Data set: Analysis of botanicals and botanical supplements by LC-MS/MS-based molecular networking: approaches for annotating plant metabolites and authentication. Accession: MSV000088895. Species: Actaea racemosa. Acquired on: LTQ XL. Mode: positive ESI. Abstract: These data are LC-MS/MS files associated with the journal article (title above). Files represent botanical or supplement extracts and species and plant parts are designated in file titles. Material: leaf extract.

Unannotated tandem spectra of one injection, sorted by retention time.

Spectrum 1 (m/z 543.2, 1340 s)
313.3, 50 | 371.4, 89 | 415.4, 35 | 416.6, 100 | 475.2, 53 | 485.7, 36 | 497.5, 33 | 500.1, 44 | 525.5, 46 | 543.4, 42

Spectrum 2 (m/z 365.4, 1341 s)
132.9, 52 | 151.0, 9 | 171.0, 17 | 177.0, 19 | 215.2, 18 | 221.1, 6 | 239.2, 100 | 259.2, 18 | 277.2, 4 | 321.5, 6

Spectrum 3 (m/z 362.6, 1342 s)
241.3, 4 | 242.5, 3 | 268.4, 12 | 269.4, 79 | 270.5, 100 | 305.3, 2

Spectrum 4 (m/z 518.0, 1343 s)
210.2, 10 | 232.1, 14 | 254.1, 17 | 276.1, 15 | 298.1, 10 | 302.1, 13 | 324.3, 16 | 346.3, 8 | 439.4, 52 | 509.4, 100

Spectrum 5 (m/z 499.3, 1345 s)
221.1, 39 | 265.3, 21 | 405.0, 19 | 411.5, 17 | 428.8, 100 | 438.5, 58 | 453.5, 20 | 455.3, 20 | 480.7, 34 | 490.5, 29

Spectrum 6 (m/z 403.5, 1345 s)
217.3, 19 | 261.2, 18 | 343.3, 23 | 345.4, 96 | 358.2, 16 | 358.9, 36 | 359.6, 15 | 385.4, 79 | 394.4, 35 | 403.3, 100

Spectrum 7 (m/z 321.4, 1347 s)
132.9, 29 | 151.1, 7 | 171.0, 5 | 177.0, 19 | 195.2, 100 | 215.1, 11 | 277.3, 4

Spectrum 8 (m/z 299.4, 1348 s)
159.5, 12 | 186.1, 21 | 187.3, 14 | 227.2, 8 | 240.3, 7 | 241.5, 7 | 254.3, 15 | 255.0, 6 | 268.3, 18 | 299.4, 100

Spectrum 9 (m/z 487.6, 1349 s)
188.0, 21 | 210.1, 44 | 232.0, 40 | 236.3, 13 | 254.2, 23 | 276.2, 15 | 280.2, 28 | 302.1, 32 | 333.4, 15 | 417.3, 100

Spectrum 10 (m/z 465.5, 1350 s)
166.0, 15 | 188.0, 28 | 210.2, 37 | 232.1, 32 | 254.2, 30 | 276.2, 18 | 280.2, 28 | 302.2, 19 | 324.3, 13 | 395.3, 100

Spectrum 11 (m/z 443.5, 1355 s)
165.9, 8 | 188.0, 13 | 210.2, 25 | 232.1, 31 | 254.1, 20 | 258.2, 9 | 280.3, 11 | 302.2, 20 | 333.3, 8 | 373.3, 100

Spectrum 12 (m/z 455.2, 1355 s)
177.1, 36 | 205.3, 19 | 221.4, 40 | 267.5, 36 | 299.2, 19 | 328.4, 24 | 387.1, 26 | 409.6, 100 | 437.2, 27 | 446.4, 27

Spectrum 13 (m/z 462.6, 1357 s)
199.1, 28 | 411.1, 19 | 418.9, 42 | 419.6, 19 | 432.7, 16 | 433.5, 18 | 440.4, 25 | 444.6, 100 | 445.4, 25 | 453.3, 49

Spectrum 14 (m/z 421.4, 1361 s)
166.0, 11 | 188.1, 24 | 210.1, 26 | 232.0, 19 | 254.2, 23 | 280.2, 17 | 302.2, 8 | 333.4, 7 | 351.3, 100 | 377.4, 6

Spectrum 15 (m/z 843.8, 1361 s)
843.2, 26 | 843.9, 100

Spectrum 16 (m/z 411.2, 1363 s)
133.1, 14 | 177.1, 52 | 199.1, 31 | 221.3, 62 | 229.2, 23 | 340.4, 100 | 343.1, 12 | 365.4, 14 | 384.5, 21 | 393.5, 25

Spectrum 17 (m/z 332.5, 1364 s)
116.9, 3 | 118.9, 39 | 212.3, 54 | 214.2, 11 | 240.3, 100

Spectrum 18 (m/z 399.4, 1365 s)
166.0, 7 | 187.9, 16 | 210.1, 13 | 232.1, 20 | 254.1, 12 | 258.1, 6 | 276.2, 8 | 280.1, 6 | 302.1, 8 | 329.3, 100

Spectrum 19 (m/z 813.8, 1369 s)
435.4, 6 | 517.6, 8 | 571.2, 6 | 648.9, 7 | 658.8, 7 | 677.1, 15 | 753.7, 100 | 755.9, 68 | 758.4, 27 | 813.8, 70

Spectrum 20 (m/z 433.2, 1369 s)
306.4, 22 | 309.4, 65 | 315.2, 24 | 389.3, 14 | 397.5, 35 | 403.4, 39 | 415.5, 21 | 416.5, 21 | 424.6, 31 | 433.6, 100

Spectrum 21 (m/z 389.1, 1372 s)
132.9, 11 | 177.1, 25 | 199.2, 24 | 221.0, 47 | 229.1, 12 | 243.2, 11 | 273.2, 10 | 296.3, 12 | 318.2, 100 | 371.4, 33

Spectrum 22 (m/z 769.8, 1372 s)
336.3, 7 | 613.6, 5 | 619.8, 6 | 682.2, 6 | 709.7, 9 | 710.9, 37 | 711.9, 29 | 723.6, 8 | 751.7, 8 | 769.8, 100

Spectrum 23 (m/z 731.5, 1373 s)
273.2, 97 | 309.2, 94 | 453.6, 84 | 591.5, 100 | 599.6, 61 | 643.7, 45 | 662.4, 47 | 687.7, 62 | 723.8, 72 | 731.8, 74

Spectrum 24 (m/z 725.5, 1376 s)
482.5, 4 | 622.6, 7 | 665.5, 14 | 666.7, 100 | 667.8, 21 | 674.2, 6 | 707.8, 23 | 715.9, 5 | 717.4, 15 | 725.7, 37

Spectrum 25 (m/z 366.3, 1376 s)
132.9, 47 | 177.0, 15 | 199.3, 47 | 240.2, 32 | 260.3, 13 | 296.3, 100 | 308.5, 12 | 321.6, 30 | 336.5, 15 | 348.2, 14

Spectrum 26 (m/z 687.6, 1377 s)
221.1, 29 | 265.1, 25 | 273.0, 52 | 309.2, 44 | 353.4, 71 | 441.3, 38 | 547.5, 100 | 555.4, 25 | 599.6, 30 | 643.6, 32

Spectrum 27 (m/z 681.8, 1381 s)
525.6, 5 | 621.6, 11 | 623.1, 16 | 623.7, 61 | 624.7, 11 | 654.6, 5 | 663.6, 18 | 664.6, 4 | 665.8, 7 | 681.8, 100

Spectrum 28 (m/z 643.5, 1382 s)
221.1, 63 | 229.2, 16 | 265.1, 72 | 273.2, 56 | 309.4, 30 | 353.2, 46 | 397.3, 19 | 441.6, 20 | 503.6, 100 | 555.5, 64

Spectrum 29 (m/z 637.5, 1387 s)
375.4, 5 | 391.4, 7 | 497.4, 5 | 506.3, 5 | 533.4, 5 | 579.4, 100 | 580.1, 4 | 608.6, 5 | 619.7, 22 | 637.6, 66

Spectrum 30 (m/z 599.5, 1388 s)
229.1, 48 | 265.1, 43 | 272.8, 28 | 309.3, 72 | 353.4, 19 | 371.5, 29 | 459.5, 100 | 511.6, 23 | 555.5, 43 | 581.3, 21

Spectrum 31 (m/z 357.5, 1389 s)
209.2, 5 | 269.2, 14 | 281.3, 6 | 296.2, 10 | 298.2, 8 | 311.2, 40 | 312.5, 26 | 339.3, 23 | 341.5, 6 | 357.3, 100

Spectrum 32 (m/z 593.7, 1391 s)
437.5, 14 | 465.7, 11 | 477.0, 9 | 533.6, 10 | 534.8, 24 | 535.6, 100 | 536.4, 30 | 575.5, 41 | 576.5, 14 | 593.5, 66

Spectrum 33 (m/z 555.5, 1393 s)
177.1, 29 | 221.0, 29 | 229.2, 26 | 265.1, 23 | 273.1, 37 | 309.1, 21 | 327.3, 15 | 415.5, 100 | 467.4, 20 | 511.6, 20

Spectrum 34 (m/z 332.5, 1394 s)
117.0, 4 | 119.0, 41 | 212.2, 58 | 214.4, 10 | 240.2, 100 | 241.4, 6

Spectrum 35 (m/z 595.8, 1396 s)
250.4, 24 | 305.3, 39 | 375.4, 24 | 433.8, 35 | 535.4, 18 | 537.3, 25 | 552.8, 28 | 577.5, 34 | 578.5, 14 | 595.5, 100

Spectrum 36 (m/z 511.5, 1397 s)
176.9, 17 | 221.0, 15 | 229.2, 13 | 265.2, 14 | 273.2, 24 | 283.3, 24 | 327.3, 12 | 371.4, 100 | 423.5, 10 | 467.3, 17

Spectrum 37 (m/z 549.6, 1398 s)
393.5, 23 | 417.5, 15 | 423.1, 13 | 438.2, 13 | 477.8, 11 | 490.5, 14 | 491.6, 95 | 503.6, 13 | 531.6, 42 | 549.7, 100

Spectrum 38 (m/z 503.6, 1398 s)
445.4, 100 | 446.6, 28 | 459.6, 3 | 503.6, 18

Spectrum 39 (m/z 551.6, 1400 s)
394.4, 25 | 425.3, 18 | 463.6, 42 | 465.4, 16 | 488.8, 68 | 501.3, 24 | 507.5, 19 | 514.7, 29 | 521.8, 27 | 551.7, 100

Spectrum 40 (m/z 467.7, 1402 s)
132.9, 9 | 177.0, 19 | 184.9, 10 | 221.1, 12 | 229.1, 14 | 273.1, 30 | 309.3, 8 | 327.4, 100 | 379.4, 9 | 423.5, 9

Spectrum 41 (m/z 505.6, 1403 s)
283.0, 14 | 417.3, 21 | 421.7, 17 | 433.4, 54 | 445.5, 15 | 447.6, 100 | 476.7, 15 | 487.5, 40 | 496.4, 22 | 505.4, 36

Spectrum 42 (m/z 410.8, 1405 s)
176.9, 13 | 260.4, 4 | 343.0, 13 | 349.3, 3 | 350.6, 4 | 368.8, 5 | 374.2, 7 | 376.4, 3 | 392.3, 9 | 393.4, 100

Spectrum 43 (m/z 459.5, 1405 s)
319.3, 3 | 401.5, 100 | 402.5, 14 | 415.3, 3 | 450.7, 3 | 459.5, 17

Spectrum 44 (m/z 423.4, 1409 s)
133.1, 24 | 176.9, 24 | 184.5, 5 | 185.2, 7 | 229.2, 23 | 239.3, 8 | 265.1, 6 | 273.2, 23 | 283.3, 100 | 379.4, 13

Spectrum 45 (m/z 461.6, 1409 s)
280.2, 13 | 331.0, 9 | 390.3, 10 | 401.7, 19 | 403.4, 19 | 415.4, 21 | 443.4, 100 | 444.7, 42 | 446.7, 59 | 461.6, 18

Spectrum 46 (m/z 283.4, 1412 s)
88.8, 48 | 132.9, 100 | 135.3, 3 | 177.1, 70 | 195.1, 19 | 221.1, 5 | 239.2, 22 | 241.3, 2 | 247.3, 3 | 265.2, 12

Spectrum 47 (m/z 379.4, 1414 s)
133.0, 47 | 151.1, 4 | 177.1, 14 | 185.1, 10 | 195.2, 3 | 221.1, 4 | 229.3, 12 | 239.2, 100 | 273.2, 10 | 335.4, 6

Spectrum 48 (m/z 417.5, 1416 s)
177.2, 11 | 239.3, 9 | 261.1, 16 | 289.5, 8 | 300.3, 15 | 328.4, 24 | 357.5, 16 | 374.3, 10 | 399.6, 100 | 417.3, 25

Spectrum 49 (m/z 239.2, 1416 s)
88.8, 39 | 132.9, 100 | 151.1, 9 | 177.0, 18 | 195.1, 13 | 221.1, 5

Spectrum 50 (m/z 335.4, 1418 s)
107.0, 2 | 132.9, 25 | 151.1, 7 | 177.1, 18 | 185.0, 6 | 195.1, 100 | 229.1, 8 | 273.1, 4 | 291.2, 3

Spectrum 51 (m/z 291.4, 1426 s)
88.9, 20 | 107.0, 2 | 133.0, 28 | 151.0, 100 | 229.1, 8

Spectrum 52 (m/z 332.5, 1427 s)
116.9, 2 | 118.9, 36 | 212.2, 51 | 214.3, 16 | 240.4, 100 | 241.4, 8 | 290.5, 3

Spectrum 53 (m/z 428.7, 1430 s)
132.9, 9 | 143.9, 8 | 166.1, 14 | 187.9, 14 | 210.0, 34 | 232.3, 19 | 254.0, 30 | 275.9, 8 | 287.2, 24 | 351.4, 100

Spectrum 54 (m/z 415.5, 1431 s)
269.6, 6 | 327.1, 10 | 328.2, 3 | 357.4, 10 | 358.5, 3 | 370.4, 2 | 397.3, 5 | 406.2, 20 | 406.9, 11 | 415.6, 100

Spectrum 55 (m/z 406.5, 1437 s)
166.1, 9 | 188.0, 17 | 210.1, 12 | 232.0, 28 | 254.2, 7 | 276.1, 7 | 287.1, 11 | 309.3, 9 | 329.4, 100 | 333.4, 6

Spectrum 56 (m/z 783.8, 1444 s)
647.6, 1 | 673.0, 2 | 695.8, 4 | 722.5, 2 | 723.6, 29 | 725.9, 11 | 765.8, 24 | 768.9, 2 | 783.8, 100

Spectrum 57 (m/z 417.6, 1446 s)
231.1, 9 | 245.3, 20 | 279.4, 22 | 298.6, 63 | 343.4, 8 | 357.4, 17 | 360.4, 15 | 375.3, 7 | 399.5, 100 | 417.6, 26

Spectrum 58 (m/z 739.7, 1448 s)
408.6, 4 | 443.2, 2 | 548.5, 4 | 586.1, 4 | 664.0, 4 | 679.8, 14 | 681.8, 6 | 682.6, 4 | 695.9, 5 | 739.8, 100

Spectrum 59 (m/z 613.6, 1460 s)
221.0, 21 | 243.3, 32 | 265.2, 16 | 287.3, 44 | 309.3, 20 | 353.2, 23 | 459.4, 100 | 525.3, 22 | 569.6, 38 | 613.5, 20

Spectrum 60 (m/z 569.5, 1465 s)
177.1, 29 | 221.1, 39 | 243.1, 37 | 287.2, 62 | 309.3, 29 | 327.3, 34 | 371.5, 28 | 415.5, 100 | 481.4, 35 | 525.4, 42
